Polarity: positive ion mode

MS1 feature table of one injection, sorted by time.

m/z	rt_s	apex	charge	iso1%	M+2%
520.282	622	6.1e1	-	-	-
497.305	623	2.9e1	-	-	-
460.218	623	1.3e1	-	-	-
111.981	624	1.7e1	-	-	-
241.877	624	2.1e1	-	-	-
390.319	625	2.1e1	-	-	-
381.252	625	4.8e1	-	-	-
143.957	626	2.7e1	-	-	-
700.350	626	4.4e1	-	-	-
111.978	626	1.5e1	-	-	-
158.002	626	1.4e1	-	-	-
367.138	627	2.7e1	-	-	-
382.252	627	1.2e1	-	-	-
732.297	627	1.1e1	-	-	-
730.263	628	4.7e1	-	-	-
261.217	628	3.0e1	-	-	-
111.517	628	2.3e1	-	-	-
617.243	628	1.4e1	-	-	-
171.984	629	1.2e1	-	-	-
694.384	629	5.2e1	1	37	-
186.954	630	5.0e1	-	-	-
154.983	630	1.2e1	-	-	-
140.952	630	1.4e1	-	-	-
660.356	630	1.2e1	-	-	-
354.266	631	2.9e1	-	-	-
100.505	632	3.7e1	-	-	-
492.261	633	2.4e1	-	-	-
540.282	633	2.3e1	-	-	-
141.955	633	4.5e1	-	-	-
140.989	634	1.5e1	-	-	-
169.976	634	1.4e1	-	-	-
477.270	635	4.9e1	-	-	-
540.301	635	2.6e1	-	-	-
335.251	636	4.7e1	-	-	-
186.958	636	4.5e1	-	-	-
158.003	636	1.4e1	-	-	-
101.070	637	1.3e1	-	-	-
140.997	637	1.4e1	-	-	-
115.961	638	2.5e1	-	-	-
128.948	638	4.3e1	-	-	-
